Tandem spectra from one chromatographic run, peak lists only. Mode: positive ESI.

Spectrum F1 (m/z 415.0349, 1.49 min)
415.0345, 23
344.9746, 97
331.2123, 4
326.9669, 4
91.0564, 100
73.0460, 47

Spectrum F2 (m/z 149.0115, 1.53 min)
121.0386, 28
121.0274, 60
111.0431, 18
102.9693, 7
93.0327, 16
84.9589, 54
65.0379, 100
56.9643, 14

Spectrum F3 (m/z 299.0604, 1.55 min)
286.0103, 7
284.0294, 100
282.0517, 32
267.9978, 24
267.9276, 8
266.0189, 8
91.0566, 14
84.9589, 17
74.0380, 6
73.0460, 8

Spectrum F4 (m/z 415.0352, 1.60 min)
345.9751, 100
344.9753, 33
327.9666, 7
266.2756, 6
233.7861, 5
150.9467, 5
94.9708, 5
92.0611, 7
92.0556, 10
91.0565, 100
75.0251, 7
74.0499, 8
74.0456, 10
73.0461, 72
53.9753, 5

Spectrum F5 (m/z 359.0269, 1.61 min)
345.9756, 27
343.9965, 24
342.0169, 14
325.9847, 21
274.0023, 5
166.9930, 5
111.1066, 4
92.0561, 18
91.0565, 100
87.9026, 6
74.0498, 10
74.0456, 15
73.0461, 88

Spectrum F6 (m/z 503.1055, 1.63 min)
416.0347, 27
415.0340, 5
360.0247, 14
359.0250, 9
345.9750, 37
344.9749, 18
300.0609, 100
299.0601, 80
283.0279, 6
282.0492, 9
281.0500, 10
275.0029, 4
240.0937, 15
239.0941, 14
168.0545, 33
167.0542, 84
150.0441, 15
149.0437, 47
116.0605, 5
107.9657, 15
91.0565, 49
74.0499, 6
74.0454, 4
73.0461, 36

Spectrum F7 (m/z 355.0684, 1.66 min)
286.0085, 70
285.0081, 22
269.9773, 13
268.9771, 5
92.0559, 16
91.0564, 100
74.0495, 9
74.0455, 10
73.0460, 70

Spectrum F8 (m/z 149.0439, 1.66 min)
121.0386, 31
121.0275, 65
111.0432, 18
102.9693, 8
93.0327, 15
84.9589, 56
65.0379, 100
56.9643, 14

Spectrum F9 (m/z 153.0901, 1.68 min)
102.9693, 13
84.9588, 100
56.9642, 15

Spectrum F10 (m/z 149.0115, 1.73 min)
121.0387, 30
121.0275, 62
111.0432, 17
102.9693, 6
93.0327, 16
84.9589, 57
65.0380, 100
56.9643, 14

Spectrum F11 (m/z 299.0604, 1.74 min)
299.0600, 100
285.0061, 2
283.0288, 29
281.0514, 4
268.9772, 2
266.9975, 13
95.0847, 1
91.0564, 6
84.9587, 3
73.0459, 4
57.0693, 2

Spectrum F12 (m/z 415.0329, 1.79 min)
415.0344, 24
344.9744, 100
326.9653, 8
91.0564, 96
73.0460, 66

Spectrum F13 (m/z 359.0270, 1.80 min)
359.0265, 100
344.9740, 12
342.9944, 15
341.0172, 11
324.9850, 12
91.0564, 80
73.0460, 66

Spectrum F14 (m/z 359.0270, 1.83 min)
345.9742, 24
343.9949, 26
342.0173, 14
325.9842, 19
288.0574, 6
286.0111, 6
165.9256, 7
154.0293, 5
92.0560, 17
91.0564, 100
74.0496, 6
74.0457, 13
73.0460, 86
71.0847, 5

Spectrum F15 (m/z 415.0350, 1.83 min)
408.8092, 5
382.6541, 6
345.9753, 95
344.9750, 30
151.0119, 4
125.0909, 5
92.0558, 10
91.0566, 100
74.0499, 7
74.0460, 8
73.0461, 78

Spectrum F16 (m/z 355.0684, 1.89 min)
304.0193, 5
286.0086, 71
285.0082, 26
269.9772, 15
268.9771, 6
92.0607, 9
92.0559, 13
91.0565, 100
74.0497, 5
74.0457, 11
73.0461, 78

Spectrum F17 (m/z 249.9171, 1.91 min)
232.0777, 6
176.9368, 8
158.9262, 12
131.0977, 4
102.9694, 17
84.9589, 100
67.9175, 4
56.9644, 6

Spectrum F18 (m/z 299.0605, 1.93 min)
299.0601, 100
285.0063, 1
283.0289, 28
281.0504, 9
268.9770, 2
266.9976, 12
265.0187, 4
225.0416, 1
91.0564, 4
84.9587, 3
73.0460, 6
57.0693, 1

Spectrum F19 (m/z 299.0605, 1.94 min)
284.0291, 100
282.0513, 29
267.9982, 47
266.0189, 10
265.9138, 9
135.1099, 9
91.0566, 18
84.9588, 21
73.0461, 20
52.0381, 9

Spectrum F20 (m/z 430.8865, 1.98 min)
415.0317, 5
361.0247, 69
360.0280, 17
359.0272, 14
344.9777, 18
343.0159, 4
326.9823, 7
225.0416, 6
169.0512, 14
168.0549, 10
167.0542, 35
151.0403, 7
149.0434, 18
98.9832, 39
93.0535, 9
92.0556, 4
91.0565, 100
84.9589, 4
75.0429, 4
74.0455, 5
73.0461, 81

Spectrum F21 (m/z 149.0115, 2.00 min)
121.0386, 30
121.0274, 65
111.0431, 18
102.9693, 6
93.0327, 16
84.9589, 54
65.0379, 100
56.9643, 13

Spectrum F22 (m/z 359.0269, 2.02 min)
359.0264, 100
344.9741, 12
342.9950, 17
341.0173, 9
324.9851, 13
91.0563, 81
73.0460, 65

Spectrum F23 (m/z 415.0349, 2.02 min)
415.0345, 24
344.9743, 100
326.9653, 8
91.0564, 95
73.0460, 78

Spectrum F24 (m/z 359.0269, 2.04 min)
345.9751, 27
343.9969, 25
342.0154, 15
325.9856, 17
246.0832, 7
92.0612, 7
92.0556, 18
91.0565, 100
74.0498, 13
74.0455, 16
73.0461, 78

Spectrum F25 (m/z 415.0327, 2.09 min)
345.9751, 100
344.9741, 30
327.9639, 9
92.0559, 13
91.0565, 88
74.0498, 8
74.0456, 11
73.8751, 6
73.0461, 67

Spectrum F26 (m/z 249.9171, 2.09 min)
194.9474, 14
120.9795, 10
116.9723, 5
105.0691, 5
102.9694, 18
84.9589, 100
67.0539, 5
56.9645, 11

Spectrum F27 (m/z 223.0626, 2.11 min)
223.0627, 13
209.0103, 100
208.9568, 4
207.0322, 16
192.9632, 15
191.0000, 6
178.9470, 5
107.0848, 5
93.0691, 4
91.0565, 23
84.9590, 6
73.0461, 19

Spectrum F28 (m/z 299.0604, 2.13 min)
299.0601, 100
285.0062, 2
283.0290, 27
281.0505, 10
268.9769, 2
266.9977, 12
265.0186, 3
225.0416, 1
91.0564, 5
84.9588, 1
73.0460, 6
57.0694, 2

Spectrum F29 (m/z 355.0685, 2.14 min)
286.0086, 65
285.0080, 25
269.9772, 12
268.9777, 5
92.0560, 14
91.0565, 100
74.0497, 6
74.0456, 12
73.0461, 70

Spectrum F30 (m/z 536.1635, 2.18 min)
415.0320, 12
359.0235, 13
344.9747, 10
299.0604, 100
281.0489, 14
239.0941, 7
167.0543, 32
149.0438, 15
99.0892, 6
91.0568, 13
87.0489, 6
73.0463, 12

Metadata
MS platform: Orbitrap Fusion Lumos
This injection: run type: blank; method: C18 HSS T3, positive mode
Study: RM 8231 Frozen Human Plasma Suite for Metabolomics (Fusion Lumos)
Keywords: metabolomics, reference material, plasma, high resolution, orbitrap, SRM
